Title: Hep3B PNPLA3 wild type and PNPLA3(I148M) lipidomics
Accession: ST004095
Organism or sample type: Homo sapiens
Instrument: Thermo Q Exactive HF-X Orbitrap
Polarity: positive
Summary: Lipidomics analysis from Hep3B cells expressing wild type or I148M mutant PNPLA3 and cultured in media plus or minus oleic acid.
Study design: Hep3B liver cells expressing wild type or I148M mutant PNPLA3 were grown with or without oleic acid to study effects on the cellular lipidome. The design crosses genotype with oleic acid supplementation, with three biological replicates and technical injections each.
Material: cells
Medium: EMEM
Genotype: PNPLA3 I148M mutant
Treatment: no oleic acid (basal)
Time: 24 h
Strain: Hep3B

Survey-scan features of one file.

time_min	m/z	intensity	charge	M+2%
13.72	754.5352	2.3e6	1	-
13.72	818.6386	1.1e6	-	-
13.72	1364.0776	9.1e5	1	-
13.72	669.5459	8.1e5	-	-
13.73	686.5727	3.7e6	1	15
13.73	691.5271	2.9e6	1	-
13.73	856.6533	9.0e5	-	-
13.73	830.5917	7.6e5	-	-
13.73	468.3894	7.1e5	-	-
13.73	812.5278	5.8e5	-	-
13.73	424.3628	5.3e5	-	-
13.73	1586.2110	4.9e5	1	-
13.73	914.6632	4.8e5	-	-
13.75	707.4986	1.3e6	1	-
13.75	452.3944	6.2e5	-	-
13.76	859.6017	6.0e5	-	-
13.76	541.4503	5.6e5	-	-
13.76	886.6280	5.5e5	-	-
13.76	836.5441	5.2e5	-	-
13.77	861.6170	1.7e6	-	-
13.77	227.0702	1.3e6	-	-
13.77	851.6341	1.3e6	-	-
13.77	876.5843	5.5e5	-	-
13.79	712.5874	1.0e6	1	-
13.79	819.6416	6.5e5	-	-
13.79	717.5448	6.0e5	-	-
13.80	214.4841	6.1e5	-	-
13.82	774.5353	1.7e6	1	-
13.83	794.6056	5.3e6	1	-
13.83	771.6369	8.4e5	-	-
13.83	1001.9054	6.7e5	-	-
13.88	641.5485	6.4e5	1	-
13.89	550.5551	1.9e6	1	-
13.89	821.6254	1.3e6	-	-
13.89	1123.7819	5.9e5	1	-
13.91	1106.7555	2.8e6	1	21
13.91	1181.0394	2.4e6	1	26
13.91	842.5905	2.3e6	1	19
13.91	778.5746	2.2e6	1	-
13.91	868.6061	2.2e6	1	20
13.91	610.5850	1.7e6	1	-
13.91	604.5064	1.1e6	1	-
13.91	805.5788	9.5e5	-	-
13.91	1207.0546	6.8e5	1	-
13.91	530.5293	6.2e5	-	-
13.91	1128.7372	6.0e5	1	-
13.91	264.2686	5.8e5	-	-
13.91	769.5903	5.0e5	-	-
13.92	824.6150	4.9e6	1	-
13.92	631.4696	4.3e6	1	12
13.92	1207.9970	1.7e6	1	40
13.92	575.5031	1.5e6	1	-
13.94	337.2734	2.3e6	1	-
13.94	313.2734	1.8e6	1	-
13.94	1234.0183	1.7e6	1	34
13.96	636.5558	6.6e6	1	11
13.96	720.5894	5.2e6	1	-
13.96	657.4854	3.3e6	1	11
13.96	820.6217	2.4e6	-	-
13.96	619.5299	6.2e5	1	-
13.97	339.2892	1.3e6	1	-
13.97	601.5186	8.6e5	1	-
13.99	1005.8562	1.2e6	-	-
13.99	1260.0353	6.0e5	1	-
14.00	826.6309	3.3e6	-	-
14.00	707.6053	1.5e6	1	-
14.00	704.6307	7.2e5	-	-
14.00	828.6383	6.0e5	-	-
14.00	719.6496	5.7e5	-	-
14.00	677.5108	5.3e5	1	-
14.03	723.6017	3.3e6	1	13
14.03	274.2738	2.2e6	-	-
14.03	729.6611	2.0e6	1	-
14.03	1027.9124	1.4e6	1	-
14.03	1011.9057	1.0e6	1	34
14.03	725.6871	6.7e5	1	-
14.06	745.6556	4.0e6	1	10
14.06	717.6132	5.2e5	-	-
14.08	748.6140	1.4e6	1	-
14.08	271.1514	7.6e5	-	-
14.08	352.2455	6.2e5	1	-
14.09	686.5735	2.5e6	1	14
14.09	707.4980	1.4e6	1	21
14.11	818.5663	2.8e6	1	-
14.11	691.5271	2.6e6	1	16
14.11	658.6244	8.3e5	1	-
14.11	840.5451	5.5e5	-	-
14.11	728.5587	5.4e5	1	-
14.11	419.3153	5.0e5	-	-
14.11	1592.1607	4.9e5	1	-
14.13	655.5658	1.8e6	1	-
14.13	641.5977	1.2e6	1	-
14.13	234.0971	5.1e5	-	-
14.14	768.5881	1.1e6	-	-
14.16	846.5997	2.1e6	1	-
14.16	827.6344	1.8e6	-	-
14.16	1566.1458	6.4e5	1	-
14.16	640.5627	4.7e5	1	-
14.17	792.5509	3.3e6	1	-
14.17	772.6211	2.0e6	1	-
